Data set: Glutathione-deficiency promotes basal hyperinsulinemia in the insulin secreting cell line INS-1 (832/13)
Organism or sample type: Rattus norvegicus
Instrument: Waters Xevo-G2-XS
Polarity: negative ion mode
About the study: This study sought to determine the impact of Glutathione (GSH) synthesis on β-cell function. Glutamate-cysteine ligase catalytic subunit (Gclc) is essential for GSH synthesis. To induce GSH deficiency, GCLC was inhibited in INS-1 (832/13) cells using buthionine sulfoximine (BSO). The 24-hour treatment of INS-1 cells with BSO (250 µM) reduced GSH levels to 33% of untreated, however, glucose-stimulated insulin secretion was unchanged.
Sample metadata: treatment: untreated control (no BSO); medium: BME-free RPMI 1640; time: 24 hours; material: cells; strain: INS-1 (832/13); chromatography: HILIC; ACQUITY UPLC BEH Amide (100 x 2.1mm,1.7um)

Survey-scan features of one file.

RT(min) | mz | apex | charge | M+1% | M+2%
5.07 | 1070.022 | 6.6e3 | - | - | -
5.08 | 616.021 | 3.0e4 | - | - | -
5.08 | 452.013 | 2.3e4 | - | - | -
5.08 | 370.011 | 2.1e4 | - | - | -
5.08 | 288.007 | 1.7e4 | - | - | -
5.08 | 862.024 | 1.2e4 | - | - | -
5.08 | 1122.986 | 9.8e3 | - | - | -
5.08 | 1108.034 | 8.1e3 | - | - | -
5.08 | 593.019 | 6.6e3 | - | - | -
5.08 | 124.002 | 5.7e3 | - | - | -
5.08 | 370.009 | 1.4e4 | - | - | -
5.08 | 206.005 | 6.7e3 | - | - | -
5.08 | 1190.024 | 6.5e3 | - | - | -
5.09 | 698.018 | 1.7e4 | 1 | 31 | -
5.09 | 780.021 | 1.1e4 | - | - | -
5.09 | 1102.000 | 6.5e3 | 1 | 59 | -
5.09 | 1184.010 | 7.7e3 | 1 | 56 | -
5.09 | 675.025 | 6.7e3 | - | - | -
5.10 | 1152.039 | 6.4e3 | - | - | -
5.10 | 540.022 | 5.1e3 | - | - | -
5.10 | 1180.032 | 1.9e4 | 1 | 33 | -
5.10 | 865.328 | 1.4e4 | - | - | -
5.10 | 619.141 | 8.6e3 | - | - | -
5.10 | 1099.027 | 6.7e3 | - | - | -
5.11 | 457.016 | 2.1e4 | - | - | -
5.11 | 947.346 | 1.0e4 | - | - | -
5.11 | 771.014 | 8.8e3 | - | - | -
5.11 | 1026.014 | 7.1e3 | - | - | -
5.12 | 470.251 | 9.5e3 | - | - | -
5.13 | 1152.027 | 7.1e3 | - | - | -
5.13 | 1055.010 | 1.1e4 | - | - | -
5.13 | 975.123 | 8.6e3 | - | - | -
5.13 | 511.018 | 6.8e3 | - | - | -
5.14 | 950.037 | 7.7e3 | - | - | -
5.14 | 853.019 | 6.9e3 | - | - | -
5.15 | 785.032 | 4.8e4 | - | - | -
5.15 | 867.035 | 4.0e4 | - | - | -
5.15 | 1017.030 | 6.9e3 | - | - | -
5.15 | 1114.051 | 6.8e3 | - | - | -
5.15 | 1166.033 | 6.5e3 | - | - | -
5.16 | 1151.021 | 2.6e4 | - | - | -
5.16 | 1183.017 | 1.7e4 | - | - | -
5.17 | 949.040 | 4.2e4 | - | - | -
5.17 | 1195.049 | 2.5e4 | - | - | -
5.17 | 1114.037 | 6.8e3 | - | - | -
5.17 | 233.088 | 5.5e3 | - | - | -
5.18 | 147.066 | 7.8e3 | - | - | -
5.18 | 965.060 | 5.4e3 | - | - | -
5.18 | 470.438 | 2.8e4 | - | - | -
5.18 | 78.881 | 6.0e3 | - | - | -
5.19 | 1113.047 | 3.1e4 | - | - | -
5.19 | 552.279 | 1.3e4 | - | - | -
5.19 | 1002.005 | 5.3e3 | - | - | -
5.19 | 1196.061 | 5.2e3 | - | - | -
5.19 | 554.039 | 2.5e4 | - | - | -
5.19 | 263.096 | 1.0e4 | - | - | -
5.19 | 622.027 | 8.9e3 | - | - | -
5.19 | 716.314 | 5.3e3 | - | - | -
5.20 | 964.058 | 2.1e4 | - | - | -
5.20 | 1046.062 | 1.7e4 | 1 | 26 | -
5.20 | 1108.025 | 7.5e3 | - | - | -
5.20 | 786.033 | 7.4e3 | - | - | -
5.20 | 1032.046 | 6.8e3 | - | - | -
5.20 | 675.018 | 6.4e3 | - | - | -
5.20 | 1017.023 | 6.3e3 | - | - | -
5.20 | 233.084 | 6.0e3 | - | - | -
5.20 | 636.044 | 3.4e4 | - | - | -
5.20 | 390.033 | 9.8e3 | - | - | -
5.20 | 1196.048 | 5.9e3 | - | - | -
5.21 | 472.036 | 1.6e4 | - | - | -
5.21 | 919.004 | 1.1e4 | - | - | -
5.21 | 882.055 | 2.2e4 | 1 | 25 | -
5.21 | 1165.007 | 9.3e3 | - | - | -
5.21 | 950.042 | 7.3e3 | - | - | -
5.21 | 1002.015 | 5.4e3 | - | - | -
5.22 | 868.038 | 6.2e3 | - | - | -
5.23 | 961.617 | 2.4e4 | - | - | -
5.23 | 797.561 | 7.9e4 | - | - | -
5.23 | 716.802 | 5.6e4 | - | - | -
5.23 | 1125.399 | 4.2e4 | - | - | -
5.23 | 879.592 | 4.0e4 | - | - | -
5.23 | 552.462 | 3.3e4 | - | - | -
5.23 | 552.703 | 2.9e4 | - | - | -
5.23 | 634.504 | 2.5e4 | - | - | -
5.23 | 797.693 | 2.1e4 | - | - | -
5.23 | 1043.648 | 9.5e3 | - | - | -
5.23 | 944.015 | 8.0e3 | - | - | -
5.23 | 1026.019 | 7.9e3 | - | - | -
5.23 | 879.733 | 6.2e3 | - | - | -
5.23 | 719.049 | 6.1e3 | - | - | -
5.24 | 511.014 | 6.8e3 | - | - | -
5.24 | 862.028 | 6.7e3 | - | - | -
5.24 | 771.014 | 5.2e3 | - | - | -
5.24 | 1122.993 | 1.1e4 | - | - | -
5.25 | 224.021 | 6.6e4 | - | - | -
5.25 | 1101.005 | 2.1e4 | 1 | 34 | -
5.25 | 1168.995 | 9.0e3 | - | - | -
5.25 | 1183.005 | 2.1e4 | - | - | -
5.25 | 936.998 | 1.4e4 | - | - | -
5.25 | 1040.986 | 9.1e3 | 1 | 37 | -
5.25 | 1168.984 | 8.1e3 | - | - | -
5.25 | 958.980 | 6.3e3 | - | - | -
5.26 | 1054.000 | 3.0e4 | 1 | 38 | -
5.26 | 1120.989 | 2.1e4 | - | - | -
5.26 | 1019.002 | 1.7e4 | 1 | 29 | -
5.26 | 854.996 | 1.3e4 | 1 | 29 | -
5.26 | 1137.000 | 1.1e4 | - | - | -
5.26 | 772.993 | 1.1e4 | - | - | -
5.26 | 1086.987 | 8.2e3 | - | - | -
5.26 | 1004.981 | 7.2e3 | - | - | -
5.26 | 972.999 | 1.1e4 | 1 | 26 | -
5.26 | 690.991 | 9.7e3 | - | - | -
5.26 | 1037.994 | 6.5e3 | - | - | -
5.26 | 526.981 | 5.6e3 | - | - | -
5.27 | 1038.983 | 2.7e4 | - | - | -
5.27 | 957.984 | 7.4e3 | - | - | -
5.27 | 729.110 | 7.0e3 | - | - | -
5.27 | 1071.981 | 5.8e3 | 2 | 65 | -
5.27 | 922.981 | 5.4e3 | - | - | -
5.27 | 1090.975 | 5.3e4 | 1 | 23 | 11
5.27 | 1172.979 | 5.1e4 | 1 | 25 | 12
5.27 | 591.020 | 3.3e4 | 1 | 15 | -
5.27 | 914.985 | 9.4e3 | 1 | 29 | -
5.27 | 1024.974 | 9.0e3 | - | - | -
5.27 | 1078.985 | 7.9e3 | 1 | 28 | -
5.27 | 996.989 | 7.7e3 | 1 | 43 | -
5.27 | 955.990 | 7.3e3 | - | - | -
5.27 | 1153.992 | 5.4e3 | 1 | 68 | -
5.28 | 509.019 | 5.4e4 | 1 | 12 | -
5.28 | 345.015 | 5.0e4 | - | - | -
5.28 | 410.986 | 4.7e4 | 1 | 8 | -
5.28 | 492.989 | 4.2e4 | 1 | 10 | -
5.28 | 1008.969 | 4.1e4 | 1 | 25 | 17
5.28 | 874.976 | 3.1e4 | 1 | 21 | -
5.28 | 1076.960 | 3.0e4 | 1 | 24 | -
5.28 | 1158.965 | 2.7e4 | 1 | 32 | -
5.28 | 926.968 | 2.3e4 | 1 | 28 | 26
5.28 | 263.013 | 1.7e4 | - | - | -
5.28 | 860.985 | 1.2e4 | - | - | -
5.28 | 942.993 | 1.1e4 | - | - | -
5.28 | 651.025 | 1.0e4 | - | - | -
5.28 | 873.986 | 8.6e3 | - | - | -
5.28 | 989.981 | 6.1e3 | 2 | 61 | -
5.28 | 642.980 | 7.5e4 | 1 | 13 | 5
5.28 | 241.013 | 7.5e4 | 1 | 7 | -
5.28 | 427.017 | 5.8e4 | 1 | 10 | -
5.28 | 560.977 | 3.5e4 | 1 | 12 | 7
5.28 | 994.957 | 2.3e4 | 1 | 22 | -
5.28 | 323.012 | 1.7e4 | - | - | -
5.28 | 569.022 | 1.4e4 | - | - | -
5.28 | 487.017 | 1.3e4 | - | - | -
5.28 | 495.003 | 1.3e4 | - | - | -
5.28 | 405.017 | 1.3e4 | - | - | -
5.28 | 832.982 | 1.1e4 | 1 | 21 | -
5.28 | 825.975 | 1.0e4 | 1 | 29 | -
5.28 | 791.981 | 1.0e4 | - | - | -
5.28 | 866.977 | 9.8e3 | - | - | -
5.28 | 844.967 | 9.6e3 | - | - | -
5.28 | 750.978 | 9.2e3 | - | - | -
5.28 | 907.975 | 7.3e3 | 1 | 29 | -
5.28 | 733.028 | 7.2e3 | - | - | -
5.28 | 859.969 | 6.7e3 | - | - | -
5.28 | 1001.961 | 6.5e3 | - | - | -
5.28 | 709.978 | 6.3e3 | - | - | -
5.28 | 210.005 | 5.8e3 | - | - | -
5.28 | 967.968 | 5.2e3 | 1 | 51 | -
5.29 | 241.009 | 7.5e4 | 1 | 7 | -
5.29 | 792.972 | 3.0e4 | 1 | 19 | 9
5.29 | 710.968 | 2.7e4 | 1 | 16 | -
5.29 | 784.975 | 1.1e4 | - | - | -
5.29 | 1062.945 | 1.0e4 | 1 | 30 | -
5.29 | 885.963 | 5.7e3 | 1 | 49 | -
5.29 | 441.999 | 5.6e3 | - | - | -
5.29 | 837.958 | 5.5e3 | - | - | -
5.29 | 628.965 | 1.4e4 | - | - | -
5.29 | 413.000 | 1.2e4 | - | - | -
5.29 | 743.970 | 9.6e3 | - | - | -
5.29 | 778.973 | 9.2e3 | - | - | -
5.29 | 1144.943 | 9.2e3 | 1 | 31 | -
5.29 | 980.944 | 7.1e3 | - | - | -
5.29 | 919.962 | 7.0e3 | - | - | -
5.29 | 818.965 | 6.6e3 | - | - | -
5.29 | 777.964 | 6.1e3 | - | - | -
5.29 | 736.965 | 5.5e3 | - | - | -
5.30 | 328.983 | 1.5e4 | - | - | -
5.30 | 912.953 | 1.2e4 | 1 | 24 | -
5.30 | 246.981 | 1.1e4 | - | - | -
5.30 | 478.973 | 1.0e4 | - | - | -
5.30 | 396.971 | 9.0e3 | - | - | -
5.30 | 696.969 | 6.8e3 | - | - | -
5.30 | 830.949 | 5.6e3 | - | - | -
5.30 | 614.985 | 5.1e3 | - | - | -
5.30 | 141.291 | 1.2e4 | - | - | -
5.31 | 442.128 | 8.7e3 | - | - | -
5.31 | 330.999 | 7.5e3 | - | - | -
5.31 | 524.130 | 5.8e3 | - | - | -
5.31 | 600.032 | 2.9e4 | 1 | 14 | -
5.31 | 360.127 | 2.0e4 | 1 | 15 | -
5.31 | 668.016 | 1.9e4 | - | - | -
5.31 | 682.035 | 1.8e4 | - | - | -
5.31 | 764.039 | 1.1e4 | - | - | -
5.31 | 750.022 | 1.1e4 | - | - | -
5.32 | 436.024 | 5.4e4 | 1 | 10 | 6
5.32 | 354.020 | 4.1e4 | 1 | 9 | 5
5.32 | 518.027 | 3.8e4 | 1 | 13 | 6
5.32 | 504.010 | 2.5e4 | 1 | 13 | -
5.32 | 586.013 | 2.0e4 | 1 | 17 | -
5.32 | 272.018 | 1.4e4 | - | - | -
5.32 | 483.099 | 1.1e4 | - | - | -
5.32 | 572.000 | 9.0e3 | - | - | -
5.32 | 401.096 | 8.2e3 | - | - | -
5.32 | 654.000 | 7.9e3 | - | - | -
5.32 | 346.111 | 5.7e3 | - | - | -
5.32 | 546.960 | 5.6e3 | - | - | -
5.32 | 705.995 | 5.5e3 | - | - | -
5.32 | 485.017 | 5.1e3 | - | - | -
5.32 | 190.014 | 6.4e4 | 1 | 5 | 4
5.32 | 422.010 | 3.1e4 | - | - | -
5.32 | 340.005 | 2.1e4 | - | - | -
5.32 | 407.992 | 9.3e3 | - | - | -
5.32 | 489.995 | 8.4e3 | - | - | -
5.32 | 211.074 | 7.2e3 | - | - | -
5.32 | 325.990 | 5.5e3 | - | - | -
5.33 | 319.094 | 5.6e4 | 1 | 11 | 5
5.33 | 108.011 | 2.9e4 | - | - | -
5.33 | 368.093 | 1.2e4 | - | - | -
5.33 | 112.984 | 9.5e3 | - | - | -
5.34 | 175.999 | 2.0e4 | - | - | -
5.34 | 281.106 | 2.0e4 | 1 | 13 | -
5.34 | 251.097 | 9.7e3 | - | - | -
5.35 | 221.031 | 5.4e3 | - | - | -
5.36 | 424.121 | 3.5e4 | 1 | 19 | 4
5.36 | 506.124 | 8.9e3 | 1 | 23 | -
5.36 | 498.054 | 8.1e3 | 1 | 17 | -
5.36 | 402.035 | 6.0e3 | - | - | -
5.36 | 580.058 | 5.6e3 | - | - | -
5.36 | 446.102 | 5.5e3 | - | - | -
5.37 | 416.051 | 1.4e4 | - | - | -
5.37 | 334.048 | 1.2e4 | 1 | 19 | -
5.37 | 222.076 | 1.1e4 | - | - | -
5.37 | 410.106 | 1.1e4 | 1 | 18 | -
5.37 | 252.046 | 6.0e3 | - | - | -
5.37 | 348.118 | 5.2e3 | - | - | -
5.37 | 170.042 | 4.5e4 | 1 | 6 | 4
5.37 | 342.117 | 4.1e4 | 1 | 16 | 4
5.37 | 88.039 | 2.2e4 | 1 | 5 | 5
5.37 | 239.065 | 1.1e4 | - | - | -
5.37 | 298.129 | 1.0e4 | 1 | 19 | -
5.37 | 199.069 | 1.0e4 | - | - | -
5.37 | 156.025 | 9.8e3 | - | - | -
5.37 | 157.061 | 5.2e3 | - | - | -
5.38 | 376.065 | 9.8e3 | 1 | 17 | -
5.39 | 294.064 | 3.8e4 | 1 | 13 | 6
5.39 | 134.046 | 3.1e4 | - | - | -
5.41 | 376.071 | 6.7e3 | - | - | -
5.41 | 469.162 | 5.4e3 | - | - | -
5.41 | 347.074 | 1.0e4 | - | - | -
5.41 | 165.040 | 8.2e3 | - | - | -
5.41 | 201.024 | 7.3e3 | - | - | -
5.42 | 390.140 | 1.7e4 | 1 | 14 | 7
5.42 | 215.038 | 1.5e4 | 1 | 7 | -
5.42 | 196.993 | 1.5e4 | - | - | -
5.42 | 130.061 | 1.2e4 | - | - | -
5.42 | 116.070 | 1.0e4 | 1 | 7 | -
5.42 | 442.166 | 9.0e3 | 1 | 17 | -
5.42 | 278.124 | 7.2e3 | - | - | -
5.42 | 515.320 | 6.8e3 | 1 | 26 | -
5.42 | 255.232 | 6.1e3 | - | - | -
5.42 | 198.049 | 5.7e3 | - | - | -
5.42 | 310.111 | 5.4e3 | - | - | -
5.42 | 549.196 | 5.2e3 | - | - | -
5.43 | 322.067 | 1.9e4 | 1 | 13 | 7
5.43 | 150.041 | 1.0e4 | 1 | 12 | -
5.43 | 251.097 | 8.6e3 | - | - | -
5.43 | 180.065 | 7.0e3 | - | - | -
5.43 | 406.181 | 6.9e3 | 1 | 23 | -
5.43 | 135.028 | 5.1e3 | - | - | -
5.43 | 232.925 | 9.6e3 | - | - | -
5.44 | 172.956 | 2.7e4 | - | - | -
5.44 | 154.946 | 1.8e4 | - | - | -
5.44 | 187.107 | 6.8e3 | - | - | -
5.46 | 179.055 | 5.3e3 | - | - | -
5.47 | 446.063 | 6.1e3 | - | - | -
5.48 | 364.059 | 8.6e3 | 1 | 14 | -
5.49 | 140.031 | 7.3e3 | - | - | -
5.49 | 341.094 | 2.1e4 | - | - | -
5.49 | 186.037 | 1.8e4 | - | - | -
5.49 | 482.133 | 1.5e4 | - | - | -
5.49 | 382.052 | 1.2e4 | 1 | 12 | -
5.49 | 423.097 | 1.2e4 | - | - | -
5.49 | 481.183 | 8.8e3 | - | - | -
5.49 | 239.090 | 7.0e3 | - | - | -
5.49 | 215.065 | 5.4e3 | - | - | -
5.49 | 323.014 | 5.1e3 | - | - | -
5.50 | 378.130 | 5.0e4 | 1 | 13 | 6
5.50 | 400.131 | 3.5e4 | - | - | -
5.50 | 203.027 | 2.6e4 | 1 | 6 | -
5.50 | 454.184 | 1.3e4 | 1 | 27 | 10
5.50 | 259.383 | 1.2e4 | - | - | -
5.50 | 564.135 | 1.0e4 | 1 | 18 | -
5.50 | 541.169 | 9.0e3 | - | - | -
5.50 | 505.100 | 8.0e3 | - | - | -
5.50 | 263.103 | 7.9e3 | - | - | -
5.50 | 419.163 | 7.8e3 | 1 | 23 | -
5.50 | 623.173 | 7.3e3 | 1 | 29 | -
5.50 | 431.160 | 6.6e3 | 1 | 27 | -
5.50 | 433.177 | 6.1e3 | 1 | 22 | -
5.50 | 74.023 | 1.6e4 | - | - | -
5.50 | 431.154 | 6.2e3 | 1 | 29 | -
5.50 | 268.128 | 5.4e3 | - | - | -
5.52 | 187.096 | 1.7e4 | - | - | -
5.53 | 491.236 | 7.3e3 | 1 | 30 | -
5.53 | 152.994 | 2.4e4 | - | - | -
5.53 | 386.082 | 1.8e4 | - | - | -
5.53 | 248.973 | 9.2e3 | - | - | -
5.53 | 327.046 | 7.4e3 | - | - | -
5.53 | 330.019 | 6.4e3 | - | - | -
5.54 | 245.326 | 3.0e4 | - | - | -
5.54 | 78.957 | 9.6e3 | - | - | -
5.54 | 171.006 | 8.5e3 | - | - | -
5.54 | 505.121 | 7.8e3 | - | - | -
5.54 | 513.074 | 7.6e3 | - | - | -
5.54 | 554.091 | 1.5e4 | 1 | 18 | -
5.54 | 253.087 | 9.8e3 | - | - | -
5.56 | 218.009 | 1.7e4 | - | - | -
5.56 | 166.017 | 1.7e4 | - | - | -
5.56 | 427.098 | 1.3e4 | 1 | 16 | -
5.56 | 430.156 | 3.1e4 | - | - | -
5.56 | 595.107 | 2.0e4 | 1 | 19 | 14
5.56 | 371.036 | 1.0e4 | - | - | -
5.56 | 546.140 | 1.0e4 | 1 | 23 | 14
5.56 | 292.102 | 5.7e3 | - | - | -
5.56 | 415.044 | 5.3e3 | - | - | -
5.58 | 327.086 | 1.6e4 | 1 | 31 | -
5.58 | 268.048 | 8.2e3 | - | - | -
5.58 | 374.092 | 7.3e3 | - | - | -
5.58 | 549.194 | 6.7e3 | 1 | 23 | 17
5.58 | 284.046 | 5.1e3 | - | - | -
5.58 | 345.078 | 7.3e4 | 1 | 11 | 17
5.58 | 79.956 | 7.4e3 | - | - | -
5.59 | 251.094 | 6.4e3 | - | - | -
5.59 | 360.137 | 2.9e4 | 1 | 17 | 4
5.59 | 359.141 | 6.6e3 | - | - | -
5.60 | 201.025 | 5.6e3 | - | - | -
5.61 | 280.029 | 1.5e4 | - | - | -
5.61 | 413.089 | 9.3e3 | - | - | -
5.61 | 455.131 | 6.2e3 | - | - | -
5.62 | 401.203 | 5.3e3 | 1 | 22 | -
5.62 | 455.127 | 6.3e3 | 1 | 24 | 14
5.63 | 177.040 | 3.6e4 | 1 | 8 | -
5.63 | 195.304 | 3.3e4 | - | - | -
5.63 | 336.091 | 2.0e4 | 1 | 11 | 6
5.63 | 327.094 | 1.5e4 | 1 | 13 | -
5.64 | 162.029 | 1.9e4 | - | - | -
5.64 | 215.065 | 1.7e4 | - | - | -
5.65 | 165.040 | 2.2e4 | - | - | -
5.65 | 171.038 | 1.7e4 | - | - | -
5.65 | 156.026 | 1.7e4 | - | - | -
5.65 | 74.023 | 1.0e4 | - | - | -
5.65 | 232.925 | 9.8e3 | 1 | 17 | 12
5.65 | 172.957 | 2.2e4 | - | - | -
5.65 | 239.087 | 1.2e4 | 1 | 16 | -
5.65 | 443.189 | 6.3e3 | 1 | 29 | -
5.66 | 518.102 | 1.7e4 | - | - | -
5.66 | 154.946 | 1.2e4 | - | - | -
5.66 | 130.086 | 9.0e3 | - | - | -
5.66 | 447.209 | 7.5e3 | - | - | -
5.66 | 237.248 | 6.3e3 | - | - | -
5.66 | 239.090 | 1.2e4 | 1 | 15 | -
5.66 | 357.138 | 6.4e3 | 1 | 20 | -
5.66 | 383.074 | 5.6e3 | - | - | -
5.67 | 198.087 | 1.1e4 | 1 | 11 | -
5.67 | 301.076 | 8.8e3 | - | - | -
5.67 | 525.145 | 6.3e3 | 1 | 24 | -
5.68 | 346.162 | 1.7e4 | 1 | 17 | -
5.68 | 302.058 | 1.9e4 | 1 | 13 | 7
5.68 | 418.186 | 6.6e3 | - | - | -
5.69 | 419.182 | 3.2e4 | 1 | 15 | 4
5.70 | 387.109 | 3.4e4 | 1 | 14 | 7
5.70 | 307.115 | 6.9e3 | - | - | -
5.70 | 242.079 | 5.3e4 | 1 | 8 | -
5.71 | 343.080 | 4.9e4 | 1 | 12 | -
5.71 | 447.208 | 1.3e4 | 1 | 19 | -
5.72 | 431.126 | 9.0e3 | - | - | -
5.73 | 546.141 | 2.4e4 | 1 | 18 | 12
5.73 | 371.037 | 2.4e4 | 1 | 10 | 7
5.73 | 427.100 | 1.4e4 | - | - | -
5.73 | 291.118 | 1.2e4 | - | - | -
5.73 | 433.056 | 1.0e4 | - | - | -
5.73 | 504.098 | 5.5e3 | - | - | -
5.73 | 587.172 | 5.2e3 | - | - | -
5.73 | 196.028 | 7.9e3 | - | - | -
5.74 | 475.066 | 5.7e4 | 1 | 15 | 9
5.74 | 355.025 | 1.2e4 | - | - | -
5.74 | 187.999 | 9.9e3 | 1 | 8 | -
5.74 | 308.043 | 4.7e4 | 1 | 9 | 5
5.74 | 166.252 | 3.7e4 | - | - | -
5.74 | 595.356 | 2.7e4 | - | - | -
5.74 | 268.048 | 7.5e3 | - | - | -
5.74 | 611.083 | 6.7e3 | 1 | 24 | 24
